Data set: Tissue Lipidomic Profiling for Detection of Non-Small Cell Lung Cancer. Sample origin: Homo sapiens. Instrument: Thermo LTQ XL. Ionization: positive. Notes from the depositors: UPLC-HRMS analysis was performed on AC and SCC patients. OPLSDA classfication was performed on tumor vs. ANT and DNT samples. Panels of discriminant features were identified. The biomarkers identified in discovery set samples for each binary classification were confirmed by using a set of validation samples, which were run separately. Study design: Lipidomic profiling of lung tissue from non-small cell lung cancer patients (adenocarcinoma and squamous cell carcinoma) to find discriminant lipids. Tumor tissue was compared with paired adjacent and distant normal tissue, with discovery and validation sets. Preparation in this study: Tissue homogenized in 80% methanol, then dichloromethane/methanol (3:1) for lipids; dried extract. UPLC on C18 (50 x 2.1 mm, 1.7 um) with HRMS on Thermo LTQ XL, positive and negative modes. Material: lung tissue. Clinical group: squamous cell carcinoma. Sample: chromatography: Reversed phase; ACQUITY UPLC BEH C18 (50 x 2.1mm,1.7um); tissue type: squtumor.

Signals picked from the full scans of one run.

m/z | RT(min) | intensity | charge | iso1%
740.676 | 15.10 | 5.5e6 | 1 | 54
980.804 | 15.10 | 3.8e6 | 1 | 59
746.569 | 15.10 | 2.8e6 | 1 | 49
788.617 | 15.10 | 2.8e6 | - | -
782.568 | 15.10 | 1.6e6 | - | -
734.570 | 15.10 | 1.5e6 | 1 | 37
786.601 | 15.10 | 1.2e6 | - | -
761.587 | 15.10 | 9.3e5 | - | -
637.632 | 15.10 | 8.5e5 | - | -
264.269 | 15.10 | 7.8e5 | - | -
772.585 | 15.10 | 7.4e5 | - | -
664.695 | 15.10 | 6.1e5 | - | -
665.583 | 15.10 | 6.0e5 | - | -
624.626 | 15.10 | 5.3e5 | - | -
745.557 | 15.10 | 5.2e5 | - | -
1046.822 | 15.12 | 1.1e6 | 1 | 69
780.553 | 15.12 | 8.1e5 | - | -
244.191 | 15.12 | 6.3e5 | - | -
776.749 | 15.13 | 4.8e6 | 1 | 49
802.764 | 15.13 | 2.6e6 | 1 | 64
758.738 | 15.13 | 2.0e6 | 1 | 52
102.306 | 15.13 | 1.3e6 | - | -
784.755 | 15.13 | 9.8e5 | - | -
1063.843 | 15.13 | 8.6e5 | - | -
102.418 | 15.13 | 7.7e5 | - | -
975.744 | 15.13 | 7.6e5 | - | -
804.708 | 15.13 | 7.1e5 | - | -
110.754 | 15.13 | 5.8e5 | - | -
828.742 | 15.13 | 5.4e5 | - | -
990.787 | 15.13 | 5.1e5 | - | -
494.330 | 15.13 | 5.0e5 | - | -
1022.816 | 15.15 | 4.1e6 | - | -
337.273 | 15.15 | 2.2e6 | - | -
732.722 | 15.15 | 1.9e6 | 1 | 53
892.794 | 15.15 | 1.4e6 | 1 | 66
104.973 | 15.15 | 9.1e5 | - | -
107.864 | 15.15 | 7.5e5 | - | -
694.706 | 15.15 | 5.5e5 | - | -
1089.865 | 15.15 | 5.0e5 | - | -
706.706 | 15.17 | 3.9e6 | 1 | 50
1039.845 | 15.17 | 1.3e6 | - | -
688.603 | 15.17 | 1.1e6 | - | -
1038.846 | 15.17 | 1.1e6 | - | -
758.569 | 15.17 | 1.1e6 | - | -
969.835 | 15.17 | 1.0e6 | 1 | 85
738.733 | 15.17 | 1.0e6 | - | -
995.853 | 15.17 | 9.1e5 | 1 | 88
932.770 | 15.17 | 8.3e5 | - | -
986.814 | 15.17 | 8.3e5 | - | -
830.723 | 15.17 | 7.2e5 | - | -
105.085 | 15.17 | 7.1e5 | - | -
722.529 | 15.17 | 5.6e5 | - | -
1012.829 | 15.19 | 2.8e6 | 1 | 63
688.696 | 15.19 | 2.1e6 | 1 | 43
754.690 | 15.19 | 1.5e6 | - | -
651.534 | 15.19 | 1.4e6 | - | -
1029.855 | 15.19 | 9.1e5 | - | -
918.808 | 15.19 | 8.0e5 | - | -
703.575 | 15.19 | 6.0e5 | - | -
728.659 | 15.21 | 4.7e6 | 1 | 60
768.689 | 15.21 | 4.1e6 | 1 | 63
1023.820 | 15.21 | 3.3e6 | - | -
413.308 | 15.21 | 2.7e6 | 1 | 31
804.673 | 15.21 | 2.3e6 | 1 | 48
175.154 | 15.21 | 2.0e6 | - | -
756.691 | 15.21 | 1.4e6 | - | -
1068.348 | 15.21 | 1.3e6 | 1 | 72
726.642 | 15.21 | 1.1e6 | - | -
175.405 | 15.21 | 7.9e5 | - | -
422.303 | 15.21 | 7.1e5 | - | -
170.897 | 15.21 | 5.1e5 | - | -
1048.831 | 15.23 | 2.5e6 | 1 | 74
727.638 | 15.23 | 2.2e6 | - | -
912.775 | 15.23 | 1.7e6 | - | -
105.197 | 15.23 | 1.4e6 | - | -
824.766 | 15.23 | 9.3e5 | - | -
548.476 | 15.23 | 7.8e5 | - | -
319.304 | 15.23 | 6.6e5 | - | -
951.740 | 15.25 | 1.5e6 | - | -
105.308 | 15.25 | 9.8e5 | - | -
251.200 | 15.25 | 6.4e5 | - | -
778.763 | 15.27 | 9.8e5 | 1 | 61
883.762 | 15.27 | 6.2e5 | - | -
886.761 | 15.29 | 2.3e6 | 1 | 55
102.418 | 15.29 | 2.2e6 | - | -
105.197 | 15.29 | 2.1e6 | - | -
105.309 | 15.29 | 1.4e6 | - | -
987.813 | 15.29 | 1.3e6 | - | -
913.780 | 15.29 | 1.2e6 | 1 | 90
108.087 | 15.29 | 9.8e5 | - | -
704.691 | 15.29 | 5.4e5 | - | -
102.307 | 15.31 | 3.4e6 | - | -
962.812 | 15.31 | 1.9e6 | - | -
925.724 | 15.31 | 1.5e6 | 1 | 63
941.698 | 15.31 | 1.1e6 | 1 | 94
780.707 | 15.33 | 2.6e6 | 1 | 60
961.799 | 15.33 | 1.8e6 | - | -
752.748 | 15.33 | 8.6e5 | - | -
752.558 | 15.33 | 6.3e5 | - | -
858.755 | 15.35 | 2.8e6 | 1 | 53
